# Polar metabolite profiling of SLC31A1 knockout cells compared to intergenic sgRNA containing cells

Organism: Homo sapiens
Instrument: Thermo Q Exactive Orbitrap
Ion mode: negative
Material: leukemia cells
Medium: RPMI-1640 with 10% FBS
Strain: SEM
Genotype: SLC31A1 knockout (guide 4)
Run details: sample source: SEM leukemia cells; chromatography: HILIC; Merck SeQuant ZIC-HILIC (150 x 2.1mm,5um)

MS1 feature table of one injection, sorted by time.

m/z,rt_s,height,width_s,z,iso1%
368.384,1086,2.0e6,16,-,-
652.791,1086,2.0e6,16,-,-
230.936,1086,1.7e6,23,-,-
204.971,1086,1.3e6,25,-,-
270.942,1086,1.3e6,22,-,-
164.964,1086,1.2e6,24,-,-
758.759,1086,9.6e5,17,-,-
162.953,1086,8.8e5,18,-,-
228.920,1086,7.8e5,23,-,-
295.405,1086,7.2e5,18,-,-
719.266,1086,7.0e5,15,2,111
864.723,1086,6.7e5,17,-,-
162.966,1086,6.3e5,24,-,-
190.955,1086,5.4e5,24,-,-
480.852,1086,4.9e5,17,-,-
845.229,1086,4.6e5,15,2,87
950.692,1086,4.6e5,14,-,-
983.677,1086,4.4e5,10,-,-
378.886,1086,4.2e5,11,-,-
825.231,1086,3.8e5,15,-,-
449.860,1086,3.2e5,14,-,-
122.963,1086,3.2e5,15,-,-
522.863,1086,3.0e5,7,-,-
203.987,1086,3.0e5,21,-,-
372.894,1086,2.7e5,11,-,-
754.422,1086,2.6e5,10,-,-
931.196,1086,2.4e5,10,-,-
789.742,1086,2.3e5,17,-,-
76.200,1086,1.8e5,13,-,-
163.963,1087,1.4e6,23,-,-
877.713,1087,1.3e6,14,1,15
654.790,1087,8.5e5,17,-,-
970.688,1087,6.7e5,15,-,-
931.697,1087,6.1e5,15,1,55
772.250,1087,5.5e5,14,-,-
296.919,1087,4.2e5,20,-,-
792.245,1087,4.1e5,13,2,69
760.758,1087,4.1e5,15,-,-
134.973,1087,4.0e5,17,-,-
294.921,1087,4.0e5,11,-,-
454.351,1087,3.9e5,15,-,-
362.891,1087,3.6e5,22,-,-
162.906,1087,3.5e5,24,-,-
580.814,1087,2.9e5,17,-,-
162.969,1087,2.9e5,16,-,-
855.731,1087,2.1e5,15,-,-
349.390,1087,2.1e5,14,-,-
383.889,1087,1.7e5,21,-,-
335.059,1087,1.7e5,20,-,-
401.084,1087,1.7e5,17,-,-
312.904,1087,1.7e5,21,-,-
189.943,1088,1.0e6,23,-,-
162.967,1088,8.3e5,24,-,-
754.087,1088,7.6e5,16,-,-
228.923,1088,6.6e5,18,-,-
334.880,1088,4.0e5,18,-,-
185.976,1088,4.0e5,23,-,-
162.904,1088,3.7e5,17,-,-
294.890,1088,3.5e5,20,-,-
228.838,1088,3.1e5,20,-,-
601.805,1088,2.8e5,11,-,-
400.652,1088,1.9e5,13,-,-
944.028,1088,1.8e5,22,-,-
416.899,1089,6.6e5,21,-,-
124.972,1089,3.7e5,26,-,-
269.958,1089,3.7e5,22,-,-
315.402,1089,3.2e5,11,-,-
389.877,1089,3.0e5,21,-,-
211.953,1089,2.2e5,22,-,-
168.962,1089,1.8e5,21,-,-
838.063,1090,3.9e5,29,-,-
468.855,1090,2.2e5,21,-,-
229.028,1090,2.1e5,10,-,-
454.852,1090,2.0e5,3,-,-
683.777,1090,2.0e5,7,3,96
123.971,1092,4.6e5,23,-,-
719.098,1092,2.1e5,8,-,-
122.972,1094,2.0e5,12,-,-
259.984,1095,1.8e5,14,-,-
124.001,1096,3.1e5,6,-,-
260.952,1096,1.9e5,26,-,-
266.929,1097,2.6e5,35,-,-
200.957,1098,1.7e5,14,-,-
693.765,1100,2.0e5,10,-,-
408.855,1101,4.9e5,12,1,10
673.770,1101,2.6e5,8,-,-
746.750,1101,2.1e5,28,-,-
355.873,1102,4.4e5,13,-,-
562.800,1102,3.0e5,10,-,-
726.751,1102,2.6e5,7,1,24
779.734,1102,2.3e5,7,-,-
620.786,1102,2.0e5,12,-,-
640.782,1102,2.0e5,8,-,-
946.671,1102,1.7e5,9,-,-
350.870,1103,2.1e6,12,1,5
416.842,1103,1.8e6,12,1,7
456.834,1103,8.6e5,11,1,7
522.805,1103,5.5e5,12,-,-
628.773,1103,4.4e5,9,-,-
375.869,1103,3.2e5,12,1,13
840.706,1103,2.9e5,10,-,-
734.738,1103,2.5e5,8,1,17
284.898,1104,2.9e5,12,-,-
180.932,1105,2.2e5,15,-,-
750.714,1105,2.0e5,6,-,-
644.746,1105,2.0e5,7,-,-
472.808,1107,3.6e5,11,-,-
538.779,1107,2.7e5,8,-,-
424.829,1107,2.0e5,8,-,-
366.844,1108,9.3e5,12,1,4
432.816,1108,8.1e5,11,1,6
182.931,1109,1.3e6,19,-,-
326.852,1109,1.3e6,14,1,3
660.720,1109,2.0e5,6,-,-
554.755,1109,1.9e5,11,-,-
161.958,1109,1.8e5,18,-,-
200.942,1110,3.4e5,18,-,-
260.880,1111,2.1e6,14,1,3
448.790,1111,5.1e5,24,1,11
156.952,1111,3.6e5,19,-,-
488.782,1111,2.8e5,11,-,-
504.756,1113,1.8e5,23,-,-
342.826,1114,8.5e5,16,1,4
382.818,1114,5.6e5,20,-,-
194.908,1114,4.5e5,16,-,-
276.854,1115,9.6e5,14,-,-
198.905,1115,6.7e5,14,1,3
278.852,1115,2.0e5,16,-,-
95.986,1116,2.1e6,19,-,-
160.949,1116,1.6e6,19,1,2
139.976,1116,1.5e6,19,-,-
236.861,1116,1.4e6,13,1,2
72.970,1116,1.3e6,19,-,-
154.916,1116,5.7e5,14,-,-
464.764,1116,3.8e5,18,1,9
358.800,1116,3.7e5,16,-,-
118.958,1116,3.4e5,20,-,-
398.792,1117,3.5e5,18,-,-
480.737,1117,2.1e5,16,-,-
292.828,1117,2.1e5,12,-,-
94.993,1126,4.9e5,32,-,-
156.908,1126,2.2e5,34,-,-
145.014,1128,2.4e5,39,-,-
94.993,1134,4.8e5,7,-,-
138.020,1134,3.2e5,11,-,-
172.958,1136,8.8e5,11,-,-
416.842,1139,2.2e5,23,-,-
145.014,1142,3.5e5,18,-,-
145.014,1150,3.5e5,17,-,-
94.993,1153,5.4e5,13,-,-
334.896,1155,2.2e5,29,-,-
94.993,1175,5.7e5,22,-,-
138.020,1181,3.2e5,48,-,-
80.965,1185,2.6e5,31,-,-
94.993,1188,5.6e5,12,-,-
